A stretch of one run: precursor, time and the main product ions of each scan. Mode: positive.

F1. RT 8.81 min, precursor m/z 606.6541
213.0382 | 128; 267.2667 | 479; 270.3169 | 158; 282.3142 | 115; 284.3309 | 164; 296.3323 | 701; 323.3346 | 492; 340.3907 | 114; 352.3921 | 416; 356.3909 | 226; 590.6220 | 206; 590.6567 | 284; 604.6638 | 237; 606.6555 | 10000

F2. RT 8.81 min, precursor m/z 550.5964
267.2676 | 2250; 268.2703 | 551; 282.2878 | 287; 284.3347 | 453; 296.3307 | 2471; 297.3348 | 205; 298.3096 | 251; 298.3456 | 551; 300.3268 | 250; 532.5782 | 253; 534.5969 | 437; 535.5966 | 346; 548.6135 | 836; 550.5970 | 10000

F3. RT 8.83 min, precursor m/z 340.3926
116.1115 | 57; 180.1753 | 70; 184.0736 | 87; 338.3421 | 466; 340.3935 | 10000

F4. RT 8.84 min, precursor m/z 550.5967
267.2685 | 2001; 268.2690 | 334; 282.3175 | 215; 283.3216 | 180; 284.3298 | 437; 296.3311 | 2649; 297.3360 | 344; 298.3152 | 290; 298.3358 | 330; 300.3285 | 456; 534.5921 | 628; 535.5999 | 293; 548.6016 | 871; 550.5923 | 10000

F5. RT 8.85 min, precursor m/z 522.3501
184.0749 | 3203; 268.2979 | 2752; 269.3068 | 1400; 270.3147 | 5577; 271.3179 | 1437; 282.3096 | 1242; 296.3293 | 3069; 309.1131 | 1510; 356.3869 | 1400; 506.5722 | 2203; 519.2560 | 1048; 519.3503 | 1035; 519.4844 | 1011; 520.5789 | 10000

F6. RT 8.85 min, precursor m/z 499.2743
107.0570 | 429; 139.0739 | 429; 189.1642 | 563; 265.2833 | 435; 268.1756 | 410; 282.3053 | 538; 283.3230 | 435; 295.3037 | 410; 296.3398 | 704; 298.1801 | 423; 328.3459 | 518; 496.5616 | 1620; 497.5501 | 1691; 499.2715 | 10000

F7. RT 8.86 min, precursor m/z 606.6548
267.2695 | 598; 284.3293 | 164; 296.3326 | 951; 298.3493 | 259; 323.3286 | 647; 326.3797 | 158; 340.3869 | 190; 352.3909 | 564; 353.3925 | 132; 429.2562 | 298; 485.3151 | 288; 590.6570 | 368; 604.6716 | 149; 606.6550 | 10000

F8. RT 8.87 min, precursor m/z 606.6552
267.2682 | 493; 285.3230 | 158; 296.3323 | 1091; 300.3306 | 159; 323.3287 | 572; 338.3673 | 244; 340.3958 | 260; 352.3926 | 621; 353.3945 | 223; 354.4092 | 164; 356.3795 | 233; 590.6639 | 276; 604.6592 | 470; 606.6545 | 10000

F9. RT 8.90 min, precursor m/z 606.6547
153.1344 | 101; 163.1490 | 121; 267.2691 | 348; 296.3295 | 834; 300.3257 | 106; 323.3246 | 333; 327.3786 | 116; 352.3911 | 676; 590.6273 | 222; 590.6610 | 229; 591.6631 | 126; 604.6193 | 263; 604.6584 | 333; 606.6519 | 10000

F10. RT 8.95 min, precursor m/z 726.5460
97.1083 | 1161; 146.9879 | 854; 184.0746 | 4080; 245.2272 | 911; 263.2383 | 1044; 290.2979 | 819; 292.3054 | 870; 337.2732 | 8198; 338.2778 | 1847; 339.2894 | 10000; 340.2941 | 1750; 390.2762 | 1541; 585.5255 | 845; 589.5165 | 2477

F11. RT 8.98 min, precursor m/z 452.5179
114.0909 | 197; 159.9698 | 163; 200.2360 | 812; 254.1446 | 150; 282.3151 | 190; 284.3323 | 276; 300.3260 | 2339; 301.3246 | 298; 328.3529 | 278; 350.3558 | 145; 410.8026 | 143; 450.2776 | 143; 450.4512 | 167; 452.5181 | 10000

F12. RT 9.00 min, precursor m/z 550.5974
267.2663 | 2119; 268.2708 | 648; 270.3188 | 373; 284.3299 | 634; 296.3325 | 3518; 297.3335 | 431; 300.3191 | 363; 356.3846 | 301; 441.2140 | 465; 497.2781 | 905; 534.5999 | 396; 548.5660 | 373; 548.6119 | 371; 550.5953 | 10000

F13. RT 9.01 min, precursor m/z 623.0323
289.9390 | 631; 331.9516 | 1075; 351.9610 | 667; 393.9689 | 2582; 413.9742 | 1726; 415.9711 | 1473; 455.9885 | 2081; 475.9919 | 2235; 477.9898 | 4189; 540.0056 | 10000; 541.0073 | 1171; 558.0139 | 3097; 620.7073 | 6135; 623.0312 | 8853

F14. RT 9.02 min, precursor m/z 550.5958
267.2682 | 2766; 268.2758 | 548; 270.3154 | 338; 282.3107 | 343; 284.3306 | 889; 296.3304 | 2949; 297.3301 | 456; 300.3214 | 728; 326.3833 | 466; 356.3816 | 404; 497.2760 | 310; 534.5905 | 630; 548.6125 | 683; 550.5943 | 10000

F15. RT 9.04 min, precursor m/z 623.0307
331.9541 | 1216; 351.9574 | 773; 393.9688 | 2257; 413.9778 | 999; 415.9713 | 1172; 455.9883 | 2025; 457.9811 | 598; 475.9937 | 2436; 477.9892 | 3922; 540.0059 | 10000; 541.0063 | 841; 558.0172 | 3291; 620.7075 | 7178; 623.0325 | 8470

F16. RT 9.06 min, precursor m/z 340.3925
270.2798 | 241; 300.2881 | 290; 320.3292 | 739; 321.3288 | 236; 338.3401 | 4534; 340.3922 | 10000

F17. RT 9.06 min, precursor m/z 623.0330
331.9502 | 1266; 351.9561 | 927; 393.9698 | 1906; 413.9758 | 804; 415.9723 | 1169; 455.9863 | 2009; 457.9840 | 833; 475.9913 | 2140; 477.9890 | 3781; 540.0043 | 10000; 541.0106 | 1191; 558.0165 | 2970; 620.7062 | 7216; 623.0321 | 8903

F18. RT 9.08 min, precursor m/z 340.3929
320.3301 | 578; 338.3416 | 5234; 340.3925 | 10000

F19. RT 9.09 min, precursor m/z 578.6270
267.2677 | 716; 268.3018 | 877; 270.3103 | 838; 284.3297 | 444; 295.2972 | 395; 296.3336 | 618; 300.3237 | 629; 310.3120 | 664; 323.3284 | 779; 324.3635 | 527; 326.3708 | 510; 327.3346 | 461; 576.6331 | 1313; 578.6291 | 10000

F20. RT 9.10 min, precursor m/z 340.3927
338.3405 | 6245; 340.3925 | 10000

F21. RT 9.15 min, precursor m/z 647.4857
153.0539 | 2239; 211.0594 | 3606; 225.0709 | 2401; 303.1579 | 2827; 335.2234 | 2664; 335.2564 | 1833; 407.2711 | 6851; 463.3368 | 3030; 507.3583 | 2158; 518.3890 | 3728; 519.3705 | 4905; 559.3964 | 10000; 560.4007 | 4316; 629.4802 | 2512

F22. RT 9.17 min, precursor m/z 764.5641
164.0100 | 349; 184.0752 | 1960; 337.2722 | 176; 341.3031 | 160; 426.2467 | 119; 474.3698 | 227; 512.3692 | 101; 585.5129 | 102; 602.5175 | 184; 623.5022 | 397; 624.5046 | 229; 627.5430 | 191; 750.5798 | 183; 764.5634 | 10000

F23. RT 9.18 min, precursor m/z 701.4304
153.0954 | 72; 184.0754 | 1743; 355.0781 | 93; 377.3139 | 83; 497.2828 | 83; 519.3782 | 94; 522.2953 | 75; 613.5637 | 104; 699.5293 | 73; 701.4307 | 10000

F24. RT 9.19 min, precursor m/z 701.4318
184.0751 | 1979; 337.2705 | 175; 338.2737 | 104; 519.3837 | 93; 701.4305 | 10000

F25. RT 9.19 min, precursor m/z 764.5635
107.0912 | 195; 164.0085 | 449; 184.0753 | 4187; 185.0782 | 255; 236.1503 | 404; 337.2722 | 482; 341.3045 | 444; 426.2465 | 276; 474.3790 | 256; 623.5041 | 615; 627.5398 | 288; 734.5700 | 267; 750.5779 | 300; 764.5665 | 10000

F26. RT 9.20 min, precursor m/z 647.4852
207.1035 | 2925; 247.1285 | 643; 263.1304 | 2510; 279.2326 | 518; 289.2168 | 512; 313.2795 | 833; 335.1432 | 616; 391.2670 | 474; 519.3656 | 10000; 520.3674 | 3110; 521.3641 | 986; 559.3901 | 746; 559.4265 | 583; 630.4824 | 457

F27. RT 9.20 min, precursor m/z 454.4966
300.3252 | 10000; 301.3287 | 1516; 452.5169 | 4897

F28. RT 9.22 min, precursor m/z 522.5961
184.0798 | 109; 224.2014 | 126; 242.2817 | 113; 268.2942 | 516; 269.3105 | 117; 270.3162 | 320; 271.3188 | 133; 282.3117 | 178; 284.2915 | 121; 284.3330 | 266; 296.3318 | 569; 507.5581 | 138; 520.5773 | 773; 522.5947 | 10000

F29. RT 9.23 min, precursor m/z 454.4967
300.3256 | 10000; 301.3305 | 2546; 338.3790 | 469; 452.5182 | 4490

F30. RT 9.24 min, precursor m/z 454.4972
282.3167 | 794; 300.3260 | 10000; 301.3282 | 1921; 452.5160 | 3235

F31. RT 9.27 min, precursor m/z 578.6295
239.2392 | 417; 267.2623 | 508; 268.3029 | 605; 270.3153 | 607; 295.2947 | 569; 297.3317 | 381; 300.3285 | 527; 324.3637 | 693; 338.3759 | 497; 352.4001 | 348; 354.3726 | 367; 575.4776 | 522; 576.6487 | 1289; 578.6259 | 10000

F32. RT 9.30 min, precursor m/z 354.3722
312.3653 | 127; 352.3528 | 121; 354.3728 | 10000

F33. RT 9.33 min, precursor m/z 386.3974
282.3141 | 8916; 283.3190 | 1659; 284.3307 | 10000; 285.3335 | 1383; 300.3253 | 9106; 301.3268 | 1652; 338.3773 | 543; 368.3861 | 1614; 386.3942 | 403

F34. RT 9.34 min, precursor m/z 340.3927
95.0918 | 132; 98.1051 | 194; 109.1046 | 113; 168.1817 | 117; 182.1852 | 125; 210.2238 | 175; 266.2913 | 122; 294.3184 | 219; 296.3337 | 130; 298.3003 | 168; 322.3466 | 1727; 323.3490 | 662; 338.3406 | 1935; 340.3902 | 10000

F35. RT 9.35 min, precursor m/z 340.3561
95.0914 | 65; 97.1110 | 65; 98.1030 | 117; 109.1076 | 55; 112.1182 | 66; 182.1901 | 76; 186.1862 | 74; 210.2243 | 52; 224.2334 | 54; 320.3324 | 51; 322.3460 | 1052; 323.3499 | 282; 338.3396 | 461; 340.3566 | 10000

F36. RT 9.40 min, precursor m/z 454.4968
282.3145 | 1069; 300.3259 | 10000; 301.3295 | 1682; 452.5188 | 1417

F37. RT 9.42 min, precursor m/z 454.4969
282.3146 | 784; 300.3255 | 10000; 301.3321 | 1591; 452.5174 | 1401

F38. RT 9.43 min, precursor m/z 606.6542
267.2709 | 412; 284.3340 | 141; 296.3315 | 950; 297.3420 | 220; 323.3324 | 463; 326.3820 | 139; 340.3924 | 300; 352.3867 | 586; 354.3740 | 145; 356.3928 | 150; 590.6495 | 224; 604.6304 | 287; 604.6773 | 165; 606.6557 | 10000

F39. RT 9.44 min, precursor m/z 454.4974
282.3141 | 880; 300.3257 | 10000; 301.3278 | 1796; 452.5166 | 1074

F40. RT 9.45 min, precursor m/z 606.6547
267.2690 | 406; 268.2713 | 188; 282.3189 | 190; 284.3349 | 246; 296.3293 | 1114; 300.3306 | 211; 323.3270 | 490; 352.3919 | 801; 353.3931 | 177; 495.2629 | 177; 590.6512 | 258; 604.6384 | 303; 604.6666 | 288; 606.6563 | 10000

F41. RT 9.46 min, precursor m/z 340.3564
95.0933 | 65; 97.1070 | 85; 98.1031 | 90; 112.1148 | 66; 280.2993 | 85; 294.3183 | 50; 322.3456 | 1212; 323.3501 | 319; 338.3418 | 87; 340.3569 | 10000

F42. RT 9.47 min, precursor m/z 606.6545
267.2682 | 444; 282.3143 | 258; 284.3352 | 318; 296.3305 | 1031; 323.3358 | 455; 340.3939 | 143; 352.3927 | 697; 353.3951 | 259; 356.3942 | 147; 495.2654 | 162; 590.6574 | 329; 591.6448 | 166; 604.6645 | 438; 606.6562 | 10000

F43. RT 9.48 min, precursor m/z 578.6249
267.2704 | 460; 270.3149 | 1118; 284.3347 | 346; 295.2940 | 317; 296.3346 | 1278; 298.3073 | 335; 300.3285 | 1272; 312.3653 | 384; 323.3286 | 434; 324.3583 | 780; 326.3778 | 425; 562.6324 | 553; 576.6420 | 1228; 578.6249 | 10000

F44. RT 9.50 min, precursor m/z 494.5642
125.1371 | 307; 141.1320 | 269; 184.2020 | 269; 242.2888 | 335; 268.2972 | 427; 270.3156 | 297; 284.3374 | 475; 300.3251 | 627; 316.8013 | 316; 336.7997 | 326; 354.8217 | 329; 356.3914 | 354; 492.5445 | 408; 494.5635 | 10000

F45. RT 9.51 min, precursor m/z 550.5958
206.1879 | 2224; 208.2066 | 1199; 220.2021 | 1452; 234.2164 | 1033; 267.2683 | 6763; 270.3126 | 1503; 282.3147 | 2774; 284.3373 | 2529; 296.3306 | 10000; 298.3109 | 1293; 298.3500 | 1344; 356.3813 | 1438; 534.5916 | 1705; 548.6070 | 2911

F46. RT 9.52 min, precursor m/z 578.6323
239.2375 | 3545; 267.2684 | 5908; 270.3131 | 5487; 295.3070 | 3313; 296.3334 | 7850; 300.3222 | 7871; 324.3645 | 3839; 325.2702 | 3503; 326.3773 | 6012; 338.3779 | 2871; 352.3900 | 3524; 562.6259 | 5403; 576.5169 | 2996; 576.6442 | 10000

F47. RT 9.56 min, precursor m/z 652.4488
383.1374 | 2010; 439.1989 | 5029; 440.2049 | 864; 495.2655 | 10000; 496.2681 | 3574; 497.2701 | 1372; 551.3294 | 5630; 552.3280 | 2441; 607.3907 | 1548; 608.3917 | 1449; 648.7321 | 1359; 649.7361 | 3164; 650.6932 | 964; 650.7374 | 745

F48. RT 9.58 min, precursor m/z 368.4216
100.0820 | 340; 116.1163 | 356; 136.0233 | 307; 256.2748 | 476; 278.2739 | 416; 281.3048 | 290; 325.3192 | 433; 366.3724 | 953; 368.4231 | 10000

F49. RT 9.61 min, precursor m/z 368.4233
95.0740 | 372; 95.0915 | 529; 149.1381 | 457; 152.9434 | 411; 240.2643 | 470; 295.3177 | 353; 350.3484 | 503; 366.3708 | 712; 366.4085 | 1124; 368.4229 | 10000

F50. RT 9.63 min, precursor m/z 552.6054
254.2518 | 925; 267.2673 | 3809; 268.2759 | 517; 282.2798 | 645; 282.3153 | 682; 296.3297 | 4922; 297.3369 | 619; 300.3277 | 754; 356.3897 | 923; 508.5476 | 555; 534.5894 | 832; 549.6155 | 645; 550.6234 | 9980; 552.6058 | 10000

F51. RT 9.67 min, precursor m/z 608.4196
606.6526 | 3774; 608.4193 | 10000

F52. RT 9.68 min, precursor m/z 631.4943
362.1889 | 462; 418.2506 | 1852; 419.2489 | 515; 474.3111 | 10000; 475.3155 | 2610; 476.3193 | 483; 530.3735 | 6782; 531.3774 | 2351; 532.3858 | 462; 586.4377 | 3394; 587.4408 | 1146

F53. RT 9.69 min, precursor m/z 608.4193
352.3910 | 460; 606.6534 | 10000; 608.4193 | 8320

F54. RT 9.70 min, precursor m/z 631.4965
326.3798 | 546; 362.1846 | 959; 418.2494 | 2874; 419.2516 | 588; 474.3102 | 10000; 475.3120 | 3108; 476.3066 | 563; 530.3718 | 4612; 531.3762 | 1226; 586.4410 | 2749; 587.4415 | 1840; 593.4062 | 538; 629.5090 | 479; 629.5507 | 559

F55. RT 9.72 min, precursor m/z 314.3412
142.1647 | 428; 156.1780 | 585; 212.2406 | 472; 244.2660 | 693; 268.3014 | 477; 282.3157 | 10000; 283.3174 | 2407; 314.3403 | 2327

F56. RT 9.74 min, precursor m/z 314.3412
226.2537 | 1151; 244.2628 | 538; 254.2836 | 971; 268.3004 | 1022; 282.3148 | 10000; 283.3198 | 2074; 284.3217 | 433; 314.3413 | 1290

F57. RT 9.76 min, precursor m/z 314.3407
184.2070 | 547; 226.2542 | 740; 244.2642 | 873; 268.3022 | 532; 282.3146 | 10000; 283.3192 | 2776; 284.3241 | 500; 314.3429 | 1427

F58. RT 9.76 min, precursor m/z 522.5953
267.2679 | 171; 268.3003 | 646; 269.3040 | 207; 270.3167 | 454; 271.3231 | 284; 282.3124 | 351; 283.3131 | 182; 296.3308 | 573; 298.3123 | 144; 300.3249 | 300; 506.5340 | 181; 506.5637 | 236; 520.5749 | 602; 522.5946 | 10000

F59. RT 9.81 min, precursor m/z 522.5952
212.2367 | 117; 239.2325 | 266; 240.2491 | 138; 256.2976 | 133; 268.2994 | 969; 270.3161 | 646; 271.3139 | 115; 284.3260 | 258; 296.3296 | 536; 310.3515 | 128; 328.3613 | 177; 506.5726 | 150; 520.5766 | 458; 522.5960 | 10000

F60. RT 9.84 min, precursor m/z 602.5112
107.0893 | 2947; 121.1067 | 3303; 137.0497 | 1726; 152.0370 | 1935; 184.1658 | 3035; 298.3514 | 1755; 323.3399 | 2113; 334.2424 | 1904; 537.2689 | 1755; 566.5264 | 2084; 599.4550 | 1786; 599.5316 | 4495; 599.6155 | 2440; 602.5125 | 10000

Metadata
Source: Trachymyrmex septentrionalis
Acquired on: impact
Sample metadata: material: ant; treatment: control (PBS); extract: dichloromethane-methanol 2:1
Dataset: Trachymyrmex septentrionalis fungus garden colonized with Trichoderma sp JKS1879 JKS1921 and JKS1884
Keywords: Fungus garden, Trichoderma
